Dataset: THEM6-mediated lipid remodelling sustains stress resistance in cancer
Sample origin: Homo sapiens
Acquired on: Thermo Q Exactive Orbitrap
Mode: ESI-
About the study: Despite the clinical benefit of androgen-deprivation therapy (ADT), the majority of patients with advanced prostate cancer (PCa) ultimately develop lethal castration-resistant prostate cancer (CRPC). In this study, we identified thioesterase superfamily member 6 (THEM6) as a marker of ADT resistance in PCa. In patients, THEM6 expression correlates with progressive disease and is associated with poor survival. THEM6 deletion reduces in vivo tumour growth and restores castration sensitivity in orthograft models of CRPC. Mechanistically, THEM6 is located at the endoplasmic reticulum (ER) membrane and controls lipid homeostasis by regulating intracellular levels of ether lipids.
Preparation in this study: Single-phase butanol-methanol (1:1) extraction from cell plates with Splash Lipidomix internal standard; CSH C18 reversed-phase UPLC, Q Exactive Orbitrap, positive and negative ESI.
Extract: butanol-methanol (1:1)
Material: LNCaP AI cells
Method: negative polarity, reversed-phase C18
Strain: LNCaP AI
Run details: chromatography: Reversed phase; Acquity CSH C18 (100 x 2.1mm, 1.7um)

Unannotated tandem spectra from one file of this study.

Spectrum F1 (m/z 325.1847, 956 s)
ms2 = {91.3171: 4, 94.0673: 1, 183.0126: 3, 325.1847: 100}

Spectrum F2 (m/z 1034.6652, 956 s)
ms2 = {80.9344: 63, 420.6717: 75, 668.6905: 89, 686.7042: 100}

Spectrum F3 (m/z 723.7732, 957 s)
ms2 = {78.9584: 17, 96.9698: 100, 127.8623: 9, 176.9363: 57, 194.9465: 49, 198.9184: 14, 216.9290: 15, 368.0376: 11}

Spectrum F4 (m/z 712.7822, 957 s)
ms2 = {67.9256: 9, 78.9588: 16, 96.9698: 100, 174.1116: 11, 176.9356: 54, 194.9468: 73, 216.9296: 13, 346.8070: 11, 460.8742: 17, 688.3394: 14}

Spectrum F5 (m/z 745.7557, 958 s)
ms2 = {78.9584: 16, 96.9699: 100, 176.9368: 15, 198.9186: 15, 216.9299: 16}

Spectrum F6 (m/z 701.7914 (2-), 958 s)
ms2 = {96.9695: 57, 176.9361: 58, 194.9468: 100, 216.9284: 12, 314.9074: 9, 584.7466: 15, 586.9028: 10, 591.0489: 9, 601.8616: 9, 602.7588: 12, 620.7715: 11, 646.6985: 11, 664.7187: 8, 682.7235: 13, 718.7457: 55, 816.7280: 13, 840.8970: 9, 1188.1970: 9}

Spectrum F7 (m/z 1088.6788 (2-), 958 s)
ms2 = {176.9359: 19, 201.7535: 14, 246.1500: 14, 251.1863: 13, 437.1859: 17, 486.4599: 16, 598.7874: 70, 647.7722: 30, 696.7659: 100, 894.8286: 22, 2090.0884: 25}

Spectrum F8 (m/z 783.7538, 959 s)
ms2 = {73.8840: 14, 78.9592: 20, 96.9695: 100, 176.9359: 35, 181.9140: 17, 194.9462: 32, 198.9190: 27, 216.9280: 23, 342.7012: 16, 471.0779: 16, 540.7800: 14, 543.4570: 16}

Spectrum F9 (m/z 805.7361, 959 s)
ms2 = {78.9588: 24, 96.9696: 100, 154.8902: 18, 169.7976: 15, 176.9369: 25, 198.9182: 29, 216.9296: 25, 323.7631: 17, 348.7646: 17, 369.9797: 17, 487.4124: 20, 521.0154: 18, 546.2213: 18, 615.4355: 19}

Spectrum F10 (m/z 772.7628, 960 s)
ms2 = {78.9587: 10, 96.9699: 53, 139.1597: 6, 144.1310: 6, 176.9364: 25, 194.9469: 33, 417.9893: 7, 424.7949: 39, 439.5274: 6, 442.8077: 100, 460.8193: 61, 478.8279: 65, 522.7725: 29, 539.3101: 7, 540.7779: 8, 558.7988: 10, 576.8040: 10, 595.1041: 7}

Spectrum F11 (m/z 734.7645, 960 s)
ms2 = {56.0657: 8, 70.9333: 9, 78.9587: 16, 91.0985: 10, 96.9696: 100, 176.9364: 49, 194.9467: 18, 216.9288: 18, 600.5615: 13}

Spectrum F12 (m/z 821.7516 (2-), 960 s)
ms2 = {176.9361: 57, 194.9465: 100, 198.9174: 18, 216.9280: 27, 253.2047: 17, 297.6568: 15, 334.7196: 15, 496.0009: 19, 543.2385: 17, 726.6837: 28, 744.6981: 37, 762.7166: 26, 788.6381: 20, 806.6606: 28, 842.6730: 21, 860.6891: 98, 909.6890: 17, 958.6693: 64}

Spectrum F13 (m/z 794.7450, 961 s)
ms2 = {96.9697: 75, 174.9450: 16, 176.9355: 27, 194.9461: 21, 198.9180: 29, 216.9278: 18, 291.7357: 16, 424.7966: 18, 452.4642: 15, 464.7895: 72, 526.7423: 100, 544.7576: 97, 562.7661: 24, 580.7789: 37, 598.7899: 28}

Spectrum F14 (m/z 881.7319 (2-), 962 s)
ms2 = {176.9358: 80, 191.1943: 11, 191.3112: 11, 194.9467: 77, 198.9177: 18, 203.0104: 12, 216.9286: 24, 264.2857: 15, 286.7267: 15, 296.5857: 17, 491.3205: 16, 587.7967: 26, 682.8784: 20, 712.1315: 19, 846.6668: 28, 980.6522: 100, 1309.4784: 20, 1660.2301: 22}

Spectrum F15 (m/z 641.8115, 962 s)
ms2 = {95.8606: 15, 96.9696: 100, 131.0376: 18, 140.1219: 17, 155.0087: 18, 176.9354: 89, 179.1940: 19, 194.9473: 81, 408.3369: 19, 418.8491: 20}

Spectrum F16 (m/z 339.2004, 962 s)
ms2 = {65.9755: 2, 74.0239: 2, 74.0366: 2, 78.9591: 3, 96.9697: 5, 103.0447: 3, 129.1140: 3, 130.0452: 2, 183.0123: 4, 218.9330: 5, 302.8689: 3, 339.2000: 100}

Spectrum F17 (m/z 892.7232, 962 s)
ms2 = {76.9178: 17, 87.0999: 16, 96.9696: 96, 151.8234: 15, 216.9283: 29, 244.8036: 14, 340.2492: 17, 342.1427: 18, 526.7455: 33, 544.7571: 84, 580.7785: 59, 598.7875: 100, 651.6052: 16}

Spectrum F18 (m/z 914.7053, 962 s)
ms2 = {71.0226: 17, 78.9587: 22, 96.9696: 100, 105.8502: 18, 160.9436: 17, 216.9280: 30, 220.1614: 22, 449.6829: 17, 524.2469: 17, 533.6471: 19, 566.7394: 43, 584.7538: 82, 602.7603: 38, 620.7675: 69, 659.2128: 21, 766.7448: 21}

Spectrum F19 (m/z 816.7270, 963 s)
ms2 = {78.9587: 15, 96.9696: 56, 181.2339: 15, 198.9191: 20, 516.7972: 18, 545.4633: 18, 566.7383: 63, 584.7508: 100, 598.7838: 17}

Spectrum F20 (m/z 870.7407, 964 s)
ms2 = {96.9696: 76, 141.1254: 18, 176.9367: 24, 194.9474: 63, 442.8084: 100, 460.2884: 18, 460.8174: 73, 478.8279: 89, 551.4058: 21, 576.8037: 92, 766.0137: 21, 778.1608: 19, 863.0911: 20}

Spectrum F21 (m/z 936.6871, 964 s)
ms2 = {96.9696: 100, 114.0763: 40, 194.9464: 52, 498.4480: 60, 543.3313: 52, 668.6865: 83, 686.7029: 94, 704.7147: 62, 905.5924: 53}

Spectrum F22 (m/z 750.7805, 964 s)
ms2 = {78.9588: 13, 96.9698: 51, 125.0593: 9, 136.8694: 8, 176.9368: 38, 194.9469: 71, 198.9182: 11, 216.9283: 20, 318.8754: 10, 333.7632: 9, 340.8568: 9, 402.8129: 16, 420.8261: 78, 438.8387: 60, 456.8464: 100, 510.3050: 9, 661.4662: 9, 742.2432: 10}

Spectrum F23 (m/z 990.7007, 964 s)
ms2 = {96.9698: 33, 194.9466: 21, 216.9282: 16, 301.2408: 14, 304.2071: 16, 468.1493: 18, 544.7548: 63, 598.7883: 100, 646.0829: 16, 732.4920: 17, 780.8246: 17, 931.7199: 19}

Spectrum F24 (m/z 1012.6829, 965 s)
ms2 = {96.9697: 100, 198.9179: 71, 201.8234: 50, 216.9283: 90, 410.2473: 49, 566.7383: 65, 584.7501: 62, 620.7678: 86, 638.4383: 50, 718.7496: 71}

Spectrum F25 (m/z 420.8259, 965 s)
ms2 = {58.0371: 38, 60.0806: 37, 76.1049: 44, 80.9246: 43, 80.9649: 100, 239.8930: 42, 301.2261: 41, 402.8141: 47}

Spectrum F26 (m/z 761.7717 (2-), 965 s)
ms2 = {109.2289: 10, 115.0505: 9, 121.1527: 8, 141.9959: 8, 176.9357: 65, 194.9468: 100, 364.4562: 10, 686.6973: 16, 704.7109: 19, 722.7231: 35, 740.7310: 51, 838.7111: 50}

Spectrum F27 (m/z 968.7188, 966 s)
ms2 = {96.9696: 51, 176.9360: 38, 194.9467: 41, 442.8076: 32, 576.8071: 100, 593.9200: 25, 610.5333: 26}

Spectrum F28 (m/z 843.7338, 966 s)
ms2 = {96.9695: 100, 100.0335: 19, 118.0526: 18, 158.1690: 24, 163.0110: 24, 176.9364: 31, 194.9460: 27, 198.9185: 44, 216.9290: 32, 223.1674: 21, 246.7373: 21, 278.7303: 21, 483.4214: 23, 516.1495: 21, 541.3950: 25, 644.6395: 29}

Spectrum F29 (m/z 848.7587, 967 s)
ms2 = {107.9330: 22, 154.9508: 28, 176.9362: 44, 194.9455: 53, 456.8463: 100, 510.2812: 26, 569.2092: 31}

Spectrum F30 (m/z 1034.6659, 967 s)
ms2 = {75.8807: 55, 78.8982: 53, 95.0566: 62, 138.8957: 65, 195.7876: 72, 404.2370: 81, 581.6190: 75, 638.3759: 75, 722.7142: 100, 740.7305: 75}
